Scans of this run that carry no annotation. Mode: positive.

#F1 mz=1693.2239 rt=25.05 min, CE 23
1128.3652 (I=100); 593.4141 (I=91); 276.6195 (I=91); 823.6406 (I=90); 589.1950 (I=89); 1027.1812 (I=84); 472.4077 (I=82); 1664.9542 (I=82); 255.7444 (I=79); 279.8033 (I=77); 258.8542 (I=75); 277.6232 (I=74); 458.7974 (I=72); 160.1828 (I=71); 648.0395 (I=71); 1024.7672 (I=69); 363.7905 (I=67); 214.7804 (I=67)

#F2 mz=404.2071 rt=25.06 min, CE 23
326.1986 (I=100); 295.9958 (I=97); 160.0055 (I=94); 240.8901 (I=92); 189.8515 (I=92); 368.1231 (I=91); 57.9778 (I=89); 158.9930 (I=88); 132.0580 (I=87); 167.8434 (I=87); 291.2170 (I=85)

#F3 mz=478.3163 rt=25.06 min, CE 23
201.0703 (I=100); 53.0126 (I=89); 79.0673 (I=87); 200.9383 (I=76)

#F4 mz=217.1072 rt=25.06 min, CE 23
217.1065 (I=100); 85.9519 (I=20); 193.0915 (I=19); 155.0702 (I=18); 50.9767 (I=17); 49.9970 (I=15)

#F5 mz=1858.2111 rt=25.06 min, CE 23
410.5847 (I=100); 182.2984 (I=93); 645.5436 (I=92); 449.3672 (I=92); 1093.1337 (I=91); 1015.2449 (I=91); 186.0037 (I=89); 284.4938 (I=88); 436.6302 (I=88); 235.3228 (I=85); 340.5623 (I=83)

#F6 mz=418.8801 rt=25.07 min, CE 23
248.0823 (I=100); 74.9639 (I=91); 285.0486 (I=90); 208.8499 (I=81)

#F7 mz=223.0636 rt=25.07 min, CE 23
223.0639 (I=100); 122.9837 (I=12); 206.2569 (I=12); 52.0440 (I=12); 164.8615 (I=11); 139.8673 (I=10); 144.1305 (I=10)

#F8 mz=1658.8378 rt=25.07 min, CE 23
658.3203 (I=100); 153.5956 (I=95); 1007.4753 (I=94); 818.0745 (I=88); 724.3501 (I=84); 273.3827 (I=84); 161.9313 (I=80)

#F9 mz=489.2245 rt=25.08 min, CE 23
489.2250 (I=100); 383.9535 (I=8); 98.0918 (I=7); 358.3773 (I=7)

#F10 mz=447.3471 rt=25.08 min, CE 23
243.9542 (I=100); 167.2079 (I=94); 144.0074 (I=92); 57.0844 (I=90)

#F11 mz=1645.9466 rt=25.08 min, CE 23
849.3178 (I=100); 493.1141 (I=93); 354.2660 (I=91); 717.5620 (I=87); 239.1993 (I=84); 790.5950 (I=83); 850.4869 (I=81)

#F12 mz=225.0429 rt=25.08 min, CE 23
225.0433 (I=100); 202.0654 (I=41); 79.8758 (I=25); 210.0303 (I=23); 54.9961 (I=23)

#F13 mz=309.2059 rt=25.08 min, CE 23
202.0657 (I=100); 221.0402 (I=66); 53.9724 (I=66); 141.9720 (I=63); 89.9520 (I=62); 93.8872 (I=61); 105.1196 (I=60); 134.1751 (I=58)

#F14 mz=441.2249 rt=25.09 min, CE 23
441.2248 (I=100); 378.6687 (I=4); 92.9171 (I=4); 98.0101 (I=4); 59.0247 (I=4); 405.0353 (I=4)

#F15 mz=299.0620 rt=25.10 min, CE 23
70.9935 (I=100); 135.1573 (I=80); 155.1280 (I=70)

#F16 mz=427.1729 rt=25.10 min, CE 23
427.1726 (I=100); 188.1975 (I=25); 141.8128 (I=25); 394.8432 (I=24); 88.9772 (I=24)

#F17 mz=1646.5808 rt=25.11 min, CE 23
928.3914 (I=100); 164.2891 (I=97); 686.2651 (I=96); 251.8800 (I=94); 1501.9237 (I=91); 369.4592 (I=91); 206.8421 (I=90); 721.6162 (I=88); 272.1500 (I=87); 1636.5735 (I=87); 564.9945 (I=84); 257.2885 (I=84); 1202.6992 (I=83); 908.6385 (I=82); 1050.1851 (I=81); 225.0457 (I=80)

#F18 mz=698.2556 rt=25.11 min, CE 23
295.1037 (I=100); 239.0945 (I=80); 221.0846 (I=70); 369.1209 (I=66); 80.8942 (I=34); 300.0656 (I=34); 184.1171 (I=34); 543.6456 (I=33); 277.8571 (I=31); 494.7710 (I=30)

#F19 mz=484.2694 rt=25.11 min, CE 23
141.1699 (I=100); 91.8811 (I=95); 161.9878 (I=91); 91.0776 (I=89)

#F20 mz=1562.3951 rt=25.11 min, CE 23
189.6980 (I=100); 388.9042 (I=94); 210.8623 (I=93); 428.6785 (I=86); 479.9304 (I=85); 768.1294 (I=85)

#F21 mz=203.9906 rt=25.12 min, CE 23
203.9908 (I=100); 126.1462 (I=22); 88.9781 (I=21); 80.9814 (I=19); 108.1278 (I=17)

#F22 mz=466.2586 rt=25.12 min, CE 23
282.5665 (I=100); 76.0696 (I=89); 229.1146 (I=76); 457.6088 (I=74); 85.6573 (I=69); 464.6454 (I=68); 66.7485 (I=67); 58.1617 (I=67); 108.9302 (I=67); 83.4057 (I=59)

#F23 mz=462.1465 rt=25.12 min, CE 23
313.2994 (I=100); 61.4284 (I=100); 142.6593 (I=98); 151.3115 (I=97); 57.7748 (I=84); 90.3128 (I=84); 153.4962 (I=80); 116.4659 (I=69)

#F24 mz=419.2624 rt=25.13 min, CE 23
59.2250 (I=100); 417.7059 (I=100); 239.7452 (I=98); 138.3853 (I=97); 160.2949 (I=93); 159.3290 (I=89); 241.5284 (I=88); 239.8627 (I=86)

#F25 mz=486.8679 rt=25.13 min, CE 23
203.0710 (I=100); 407.9163 (I=86); 120.0108 (I=78); 472.7480 (I=78); 53.9813 (I=76); 83.8940 (I=73); 364.0906 (I=72)

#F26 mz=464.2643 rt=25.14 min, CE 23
135.9342 (I=100); 273.1057 (I=96); 65.8132 (I=95); 79.5546 (I=92); 88.5659 (I=87); 254.9040 (I=86); 201.5626 (I=85); 66.1452 (I=84); 143.3347 (I=83); 109.2804 (I=77)

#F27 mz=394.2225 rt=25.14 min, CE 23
310.8248 (I=100); 156.8726 (I=98); 63.0897 (I=85); 165.8241 (I=84); 161.0479 (I=83); 72.8914 (I=81)

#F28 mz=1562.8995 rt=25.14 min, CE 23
390.9471 (I=100); 900.8954 (I=93); 224.8530 (I=92); 333.5199 (I=92); 185.7214 (I=89); 197.7413 (I=87); 184.1773 (I=82)

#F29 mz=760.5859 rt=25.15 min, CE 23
299.0615 (I=100); 431.0866 (I=68); 301.0591 (I=59); 505.1078 (I=53); 300.0627 (I=42); 355.0702 (I=39); 281.0517 (I=37); 417.0360 (I=33); 357.0694 (I=33); 184.0738 (I=31); 430.0891 (I=27); 415.0372 (I=27); 429.0892 (I=25); 503.1089 (I=25); 283.0487 (I=24); 239.0957 (I=22); 359.0280 (I=20); 504.1060 (I=19)

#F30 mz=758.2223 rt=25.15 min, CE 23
299.0616 (I=100); 503.1068 (I=60); 429.0885 (I=56); 415.0363 (I=46); 355.0695 (I=40); 359.0276 (I=31); 281.0513 (I=25); 221.0848 (I=16); 239.0955 (I=15); 341.0180 (I=13); 149.0452 (I=12); 295.1046 (I=10); 167.0549 (I=8); 299.0817 (I=7); 80.9481 (I=7); 107.1340 (I=6); 758.2205 (I=6); 165.0602 (I=5)

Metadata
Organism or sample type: Homo sapiens
Mass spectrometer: Thermo Orbitrap Exploris 240
Run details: material: cultured fibroblast cells; strain: HFF-hTERT fibroblasts; time: 48 hours post infection; treatment: HCMV infection (TB40/E-GFP); sample source: Primary human fibroblast cells (HFF)
Study: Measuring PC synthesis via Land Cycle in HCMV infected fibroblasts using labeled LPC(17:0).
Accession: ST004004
